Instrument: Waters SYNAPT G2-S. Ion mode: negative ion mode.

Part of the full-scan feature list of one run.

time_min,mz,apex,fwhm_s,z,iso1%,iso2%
4.91,784.793,2.0e2,8,-,-,-
4.91,332.882,1.6e2,9,-,-,-
4.93,512.851,6.7e2,53,-,-,-
4.93,592.877,4.6e2,12,-,-,-
4.93,216.944,2.7e2,10,-,-,-
4.93,322.864,2.1e2,17,-,-,-
4.93,145.931,2.0e2,19,-,-,-
4.95,226.877,3.6e2,24,-,-,-
4.95,644.850,3.1e2,11,-,-,-
4.95,254.927,3.0e2,29,-,-,-
4.95,260.933,2.5e2,8,-,-,-
4.95,646.853,2.2e2,10,-,-,-
4.95,194.940,2.2e2,37,-,-,-
4.95,926.790,2.1e2,10,-,-,-
4.95,261.890,1.9e2,21,-,-,-
4.95,556.861,1.8e2,13,-,-,-
4.95,670.848,1.7e2,16,-,-,-
4.98,534.872,4.8e2,46,-,-,-
4.98,475.836,3.6e2,7,-,-,-
4.98,589.900,2.9e2,20,-,-,-
4.98,858.804,2.8e2,34,-,-,-
4.98,160.977,1.9e2,38,-,-,-
4.99,102.972,4.9e2,10,-,-,-
4.99,602.828,4.2e2,44,-,-,-
4.99,342.872,3.2e2,23,-,-,-
4.99,680.804,2.5e2,22,-,-,-
4.99,558.791,2.2e2,13,-,-,-
4.99,230.956,2.0e2,18,-,-,-
4.99,320.883,1.6e2,7,-,-,-
5.01,308.889,4.2e2,13,-,-,-
5.01,452.881,3.2e2,15,-,-,-
5.01,597.778,2.5e2,16,-,-,-
5.01,610.805,2.5e2,14,-,-,-
5.01,489.802,2.3e2,22,-,-,-
5.01,390.897,2.3e2,34,-,-,-
5.01,99.926,1.6e2,18,-,-,-
5.03,434.915,6.5e2,48,-,-,-
5.03,308.917,4.4e2,39,-,-,-
5.03,596.851,3.3e2,11,-,-,-
5.03,722.834,3.3e2,9,-,-,-
5.03,570.892,3.2e2,9,-,-,-
5.03,212.979,2.8e2,30,-,-,-
5.03,284.268,2.8e2,16,-,-,-
5.03,806.787,2.8e2,11,-,-,-
5.03,370.886,2.5e2,35,-,-,-
5.03,702.782,2.4e2,22,-,-,-
5.03,480.847,2.3e2,21,-,-,-
5.03,184.950,2.1e2,6,-,-,-
5.03,246.919,2.1e2,5,-,-,-
5.03,507.799,1.9e2,5,-,-,-
5.03,385.870,1.7e2,9,-,-,-
5.04,385.937,5.3e2,7,-,-,-
5.04,160.893,3.6e2,8,-,-,-
5.04,214.913,2.9e2,45,-,-,-
5.04,166.925,2.8e2,15,-,-,-
5.04,562.895,2.7e2,12,-,-,-
5.04,596.810,2.6e2,9,-,-,-
5.04,476.838,2.3e2,23,-,-,-
5.04,341.867,2.2e2,17,-,-,-
5.04,542.819,2.1e2,10,-,-,-
5.04,322.858,1.8e2,11,-,-,-
5.06,329.871,2.6e2,27,-,-,-
5.06,291.883,2.0e2,18,-,-,-
5.06,322.914,2.0e2,16,-,-,-
5.06,244.920,1.9e2,8,-,-,-
5.08,502.893,5.4e2,6,-,-,-
5.08,256.910,4.6e2,25,-,-,-
5.08,238.870,3.4e2,22,-,-,-
5.08,344.874,2.5e2,10,-,-,-
5.10,178.933,6.7e2,7,-,-,-
5.10,453.924,3.6e2,24,-,-,-
5.10,234.871,3.0e2,17,-,-,-
5.10,385.874,2.2e2,24,-,-,-
5.10,421.815,2.2e2,10,-,-,-
5.10,770.779,1.9e2,13,-,-,-
5.10,474.833,1.8e2,22,-,-,-
5.11,250.964,3.5e2,53,-,-,-
5.11,410.857,2.4e2,31,-,-,-
5.11,484.880,2.2e2,38,-,-,-
5.11,754.794,2.2e2,38,-,-,-
5.13,686.811,5.3e2,12,-,-,-
5.13,326.903,4.3e2,16,-,-,-
5.13,246.921,3.2e2,7,-,-,-
5.13,164.895,2.0e2,23,-,-,-
5.13,245.876,1.8e2,10,-,-,-
5.16,254.916,6.8e2,17,-,-,-
5.16,328.902,2.9e2,10,-,-,-
5.16,507.807,2.6e2,12,-,-,-
5.16,565.806,2.2e2,17,-,-,-
5.18,280.966,4.3e2,28,-,-,-
5.18,190.928,3.8e2,68,-,-,-
5.18,444.875,2.2e2,13,-,-,-
5.18,460.834,2.1e2,11,-,-,-
5.18,748.783,2.1e2,11,-,-,-
5.18,556.879,2.0e2,21,-,-,-
5.18,582.843,1.9e2,12,-,-,-
5.18,230.956,1.8e2,9,-,-,-
5.19,232.914,3.3e2,30,-,-,-
5.19,580.847,3.1e2,12,-,-,-
5.19,624.842,2.7e2,43,-,-,-
5.19,146.938,1.9e2,13,-,-,-
5.19,678.801,1.9e2,10,-,-,-
5.19,362.851,1.8e2,13,-,-,-
5.19,604.861,1.7e2,6,-,-,-
5.19,610.821,1.7e2,14,-,-,-
5.19,330.840,1.7e2,11,-,-,-
5.19,806.785,1.7e2,14,-,-,-
5.21,162.968,3.7e2,79,-,-,-
5.21,216.945,2.2e2,8,-,-,-
5.21,245.894,2.2e2,18,-,-,-
5.21,390.887,1.7e2,9,-,-,-
5.23,255.235,7.8e2,7,1,30,-
5.23,340.867,4.1e2,7,-,-,-
5.23,566.813,3.6e2,8,-,-,-
5.24,722.829,4.3e2,13,-,-,-
5.24,580.838,4.3e2,38,-,-,-
5.24,496.884,3.8e2,11,-,-,-
5.24,680.795,3.0e2,22,-,-,-
5.24,317.879,2.9e2,46,-,-,-
5.24,226.966,2.7e2,6,-,-,-
5.24,386.871,2.0e2,8,-,-,-
5.24,148.957,2.0e2,32,-,-,-
5.24,171.103,1.8e2,6,-,-,-
5.26,300.902,4.8e2,5,-,-,-
5.26,460.870,4.2e2,17,-,-,-
5.26,178.949,4.0e2,24,-,-,-
5.26,158.978,3.7e2,18,-,-,-
5.26,536.881,2.8e2,18,-,-,-
5.26,482.852,2.5e2,37,-,-,-
5.26,597.773,2.4e2,10,-,-,-
5.26,514.853,2.0e2,5,-,-,-
5.28,104.954,4.2e2,21,-,-,-
5.28,113.989,4.0e2,9,-,-,-
5.28,244.883,3.9e2,12,-,-,-
5.28,494.909,3.2e2,37,-,-,-
5.28,558.885,3.0e2,10,-,-,-
5.28,786.836,2.7e2,27,-,-,-
5.28,210.905,2.6e2,7,-,-,-
5.28,760.818,2.5e2,16,-,-,-
5.28,354.895,2.1e2,11,-,-,-
5.28,564.868,1.6e2,10,-,-,-
5.30,207.012,4.8e2,10,-,-,-
5.30,578.865,3.9e2,8,-,-,-
5.30,644.849,2.8e2,10,-,-,-
5.30,218.981,2.7e2,17,-,-,-
5.30,396.891,2.7e2,9,-,-,-
5.30,542.822,2.2e2,14,-,-,-
5.30,439.820,2.1e2,10,-,-,-
5.30,242.875,1.8e2,4,-,-,-
5.30,244.914,1.7e2,9,-,-,-
5.30,752.798,1.7e2,10,-,-,-
5.31,650.866,6.4e2,35,-,-,-
5.31,592.877,4.0e2,10,-,-,-
5.31,86.976,3.4e2,12,-,-,-
5.31,206.898,3.1e2,9,-,-,-
5.31,276.949,2.5e2,7,-,-,-
5.31,604.828,1.9e2,32,-,-,-
5.34,510.879,4.5e2,33,-,-,-
5.34,344.874,2.2e2,18,-,-,-
5.34,158.894,1.7e2,12,-,-,-
5.36,255.232,8.9e2,39,-,-,-
5.36,524.885,8.7e2,36,-,-,-
5.36,796.832,2.7e2,14,-,-,-
5.36,458.874,2.6e2,4,-,-,-
5.36,421.809,2.4e2,48,-,-,-
5.36,634.790,2.2e2,7,-,-,-
5.36,812.800,1.9e2,18,-,-,-
5.36,399.829,1.8e2,13,-,-,-
5.38,300.903,4.8e2,33,-,-,-
5.38,216.943,3.9e2,15,-,-,-
5.38,184.877,3.6e2,38,-,-,-
5.38,247.119,3.5e2,5,-,-,-
5.38,344.935,2.5e2,9,-,-,-
5.38,648.846,2.0e2,17,-,-,-
5.38,434.905,1.9e2,15,-,-,-
5.39,444.865,5.7e2,72,-,-,-
5.39,308.891,3.3e2,31,-,-,-
5.39,114.989,3.1e2,34,-,-,-
5.39,475.834,3.1e2,7,-,-,-
5.39,816.759,2.2e2,7,-,-,-
5.39,354.923,2.0e2,31,-,-,-
5.39,536.839,1.8e2,10,-,-,-
5.41,520.866,2.8e2,10,-,-,-
5.41,534.878,2.4e2,9,-,-,-
5.41,447.906,2.2e2,10,-,-,-
5.41,608.843,1.9e2,11,-,-,-
5.41,380.920,1.8e2,12,-,-,-
5.43,254.925,3.7e2,14,-,-,-
5.43,602.858,3.0e2,46,-,-,-
5.43,508.839,2.1e2,10,-,-,-
5.43,392.848,1.8e2,18,-,-,-
5.43,328.838,1.6e2,8,-,-,-
5.44,466.887,5.0e2,25,-,-,-
5.44,196.921,2.4e2,45,-,-,-
5.44,566.806,2.1e2,13,-,-,-
5.44,604.867,2.1e2,12,-,-,-
5.44,86.986,2.1e2,7,-,-,-
5.46,596.844,5.0e2,17,-,-,-
5.46,376.879,3.7e2,10,-,-,-
5.46,420.905,3.6e2,40,-,-,-
5.46,792.854,2.3e2,47,-,-,-
5.46,186.874,2.1e2,21,-,-,-
5.46,702.779,2.0e2,31,-,-,-
5.46,417.843,1.9e2,12,-,-,-
5.46,598.844,1.8e2,16,-,-,-
5.48,118.967,3.5e2,8,-,-,-
5.48,134.960,2.4e2,13,-,-,-
5.48,738.803,2.1e2,8,-,-,-
5.48,838.751,1.9e2,22,-,-,-
5.50,388.910,4.0e2,16,-,-,-
5.50,550.840,3.8e2,28,-,-,-
5.50,718.854,3.2e2,41,-,-,-
5.50,670.843,2.5e2,14,-,-,-
5.50,744.816,2.5e2,24,-,-,-
5.50,738.793,2.2e2,20,-,-,-
5.50,446.866,2.1e2,18,-,-,-
5.50,760.815,2.0e2,19,-,-,-
5.50,524.845,1.6e2,12,-,-,-
5.50,262.852,1.6e2,7,-,-,-
5.50,640.802,1.6e2,15,-,-,-
5.52,173.082,7.5e2,8,-,-,-
5.52,263.051,5.7e2,5,-,-,-
5.52,570.883,3.8e2,20,-,-,-
5.52,160.922,3.2e2,8,-,-,-
5.52,390.891,2.7e2,12,-,-,-
5.52,111.082,2.6e2,7,-,-,-
5.52,822.787,2.6e2,9,-,-,-
5.52,502.890,2.1e2,11,-,-,-
5.52,752.789,2.1e2,13,-,-,-
5.52,131.969,1.7e2,19,-,-,-
5.52,512.878,1.6e2,9,-,-,-
5.54,728.845,3.6e2,11,-,-,-
5.54,508.870,3.1e2,20,-,-,-
5.54,376.898,3.1e2,14,-,-,-
5.54,292.890,3.0e2,28,-,-,-
5.54,331.038,2.8e2,5,-,-,-
5.54,184.950,2.1e2,12,-,-,-
5.54,686.798,1.7e2,9,-,-,-
5.54,597.774,1.6e2,16,-,-,-
5.56,790.814,3.1e2,25,-,-,-
5.56,181.976,3.1e2,20,-,-,-
5.56,528.824,2.7e2,21,-,-,-
5.56,385.872,2.5e2,14,-,-,-
5.56,234.872,2.5e2,22,-,-,-
5.56,680.794,2.4e2,7,-,-,-
5.56,542.817,1.6e2,12,-,-,-
5.58,374.905,6.3e2,18,-,-,-
5.58,166.911,5.2e2,39,-,-,-
5.58,208.961,4.0e2,55,-,-,-
5.58,358.934,3.6e2,19,-,-,-
5.58,320.924,2.8e2,46,-,-,-
5.58,397.854,2.7e2,12,-,-,-
5.58,570.890,2.4e2,30,-,-,-
5.58,562.897,2.2e2,31,-,-,-
5.58,87.009,1.7e2,9,-,-,-
5.59,498.824,3.4e2,20,-,-,-
5.59,534.833,3.1e2,10,-,-,-
5.59,488.892,3.1e2,39,-,-,-
5.59,240.869,2.8e2,16,-,-,-
5.59,410.859,2.3e2,9,-,-,-
5.59,440.855,1.9e2,11,-,-,-
5.59,278.104,1.6e2,7,-,-,-
5.61,254.917,5.5e2,21,-,-,-
5.61,434.910,5.0e2,7,-,-,-
5.61,284.931,4.4e2,40,-,-,-
5.61,226.877,3.8e2,12,-,-,-
5.61,566.812,3.5e2,6,-,-,-
5.61,318.951,3.1e2,61,-,-,-
5.61,664.831,3.0e2,27,-,-,-
5.61,258.916,3.0e2,30,-,-,-
5.61,400.867,2.5e2,12,-,-,-
5.63,211.908,3.3e2,25,-,-,-
5.63,565.808,2.8e2,12,-,-,-
5.63,290.885,2.3e2,25,-,-,-
5.63,161.894,2.1e2,15,-,-,-
5.64,496.886,4.2e2,10,-,-,-
5.64,322.896,2.6e2,23,-,-,-
5.64,502.893,2.5e2,10,-,-,-
5.64,536.837,2.0e2,9,-,-,-
5.64,592.830,1.9e2,11,-,-,-
5.64,670.802,1.7e2,8,-,-,-
5.64,399.833,1.7e2,10,-,-,-
5.66,502.901,5.5e2,22,-,-,-
5.66,227.089,3.8e2,11,-,-,-
5.66,137.024,3.6e2,17,-,-,-
5.66,358.874,3.4e2,8,-,-,-
5.66,544.825,3.2e2,18,-,-,-
5.66,536.880,2.7e2,22,-,-,-
5.66,279.855,2.3e2,23,-,-,-
5.66,608.843,1.9e2,13,-,-,-
5.68,159.103,3.9e2,6,-,-,-
5.68,394.886,3.7e2,21,-,-,-
5.68,451.882,3.2e2,28,-,-,-
5.68,176.960,2.8e2,39,-,-,-
5.68,376.878,2.4e2,12,-,-,-
5.68,324.898,2.2e2,12,-,-,-
5.71,330.875,4.0e2,6,-,-,-
5.71,256.909,3.7e2,15,-,-,-
5.71,476.836,2.7e2,19,-,-,-
5.71,618.838,2.1e2,7,-,-,-
5.71,812.798,2.0e2,6,-,-,-
5.71,410.856,1.9e2,8,-,-,-
5.71,838.751,1.7e2,9,-,-,-
5.71,400.907,1.6e2,12,-,-,-
5.72,194.906,7.5e2,8,-,-,-
5.72,175.097,3.6e2,5,-,-,-
5.72,576.860,2.9e2,11,-,-,-
5.72,634.799,2.3e2,9,-,-,-
5.72,252.937,1.8e2,12,-,-,-
5.72,242.871,1.7e2,9,-,-,-
5.74,368.888,4.8e2,18,-,-,-
5.74,475.835,3.2e2,22,-,-,-
5.74,482.854,2.9e2,9,-,-,-
5.74,461.803,2.0e2,7,-,-,-
5.74,286.935,1.7e2,12,-,-,-
5.76,320.924,2.4e2,4,-,-,-
5.76,262.925,2.4e2,6,-,-,-
5.76,748.782,2.1e2,18,-,-,-
5.76,478.846,1.9e2,19,-,-,-
5.76,200.880,1.6e2,12,-,-,-
5.78,314.907,4.6e2,47,-,-,-
5.78,342.871,3.7e2,14,-,-,-
5.78,322.910,2.9e2,25,-,-,-
5.78,444.890,2.3e2,28,-,-,-
5.78,244.917,1.8e2,9,-,-,-
5.78,480.848,1.8e2,22,-,-,-
5.79,372.901,2.7e2,27,-,-,-
5.79,146.939,2.5e2,17,-,-,-
5.79,326.906,2.5e2,9,-,-,-
5.79,162.956,2.4e2,48,-,-,-
5.79,328.901,2.2e2,18,-,-,-
5.79,329.871,1.8e2,19,-,-,-
5.81,292.987,3.6e2,37,-,-,-
5.81,592.877,3.4e2,8,-,-,-
5.81,566.811,3.1e2,36,-,-,-
5.81,171.102,3.1e2,4,-,-,-
5.81,692.831,2.2e2,13,-,-,-
5.81,280.964,2.2e2,19,-,-,-
5.81,155.946,2.0e2,27,-,-,-
5.83,157.087,6.9e2,12,-,-,-
5.83,504.863,3.4e2,25,-,-,-
5.83,716.811,2.4e2,24,-,-,-
5.83,738.783,1.9e2,17,-,-,-
5.84,225.074,5.2e2,13,-,-,-
5.84,250.076,3.8e2,7,-,-,-
5.84,512.877,1.8e2,15,-,-,-
5.86,435.854,2.7e2,28,-,-,-
5.86,648.831,2.4e2,16,-,-,-
5.86,272.885,2.4e2,10,-,-,-
5.86,528.822,2.2e2,11,-,-,-
5.86,136.935,2.1e2,37,-,-,-
5.86,256.236,1.6e2,10,-,-,-
5.86,796.828,1.6e2,8,-,-,-
5.89,354.923,2.4e2,11,-,-,-
5.89,311.934,2.2e2,19,-,-,-
5.89,610.806,2.1e2,12,-,-,-
5.91,176.960,2.9e2,11,-,-,-
5.91,465.845,2.4e2,12,-,-,-
5.91,226.966,2.2e2,30,-,-,-
5.91,451.881,2.2e2,10,-,-,-
5.92,379.920,3.6e2,44,-,-,-
5.92,534.835,3.2e2,16,-,-,-
5.92,718.848,2.4e2,9,-,-,-
5.94,566.817,4.5e2,10,-,-,-
5.94,519.869,2.6e2,13,-,-,-
5.94,421.810,2.3e2,20,-,-,-
5.94,164.895,2.1e2,16,-,-,-
5.96,592.871,6.7e2,17,-,-,-
5.96,324.897,2.7e2,32,-,-,-
5.96,440.855,2.0e2,6,-,-,-
5.98,254.907,4.4e2,11,-,-,-
5.98,274.882,3.9e2,14,-,-,-
5.98,93.035,3.3e2,6,-,-,-
5.98,564.869,3.0e2,26,-,-,-
5.98,624.842,2.6e2,17,-,-,-
5.98,159.894,2.5e2,23,-,-,-
5.98,276.947,2.4e2,12,-,-,-
5.98,341.864,1.7e2,25,-,-,-
5.99,137.024,6.1e2,11,-,-,-
5.99,528.857,4.2e2,31,-,-,-
5.99,238.869,2.8e2,24,-,-,-
6.01,162.893,3.6e2,80,-,-,-
6.01,254.928,2.4e2,17,-,-,-
6.01,670.816,2.3e2,32,-,-,-
6.01,724.862,2.0e2,10,-,-,-
6.01,288.953,2.0e2,15,-,-,-
6.01,644.846,2.0e2,16,-,-,-
6.03,589.899,2.3e2,58,-,-,-
6.03,303.845,2.3e2,38,-,-,-
6.03,488.891,2.3e2,17,-,-,-
6.03,482.855,1.7e2,7,-,-,-
6.03,507.810,1.6e2,11,-,-,-
6.03,244.879,1.6e2,12,-,-,-
6.04,175.960,6.2e2,48,-,-,-
6.04,274.883,5.0e2,12,-,-,-
6.04,428.897,4.4e2,18,-,-,-
6.04,344.875,3.2e2,19,-,-,-
6.04,146.939,2.4e2,13,-,-,-
6.04,476.839,2.3e2,29,-,-,-
6.04,201.113,2.2e2,22,-,-,-
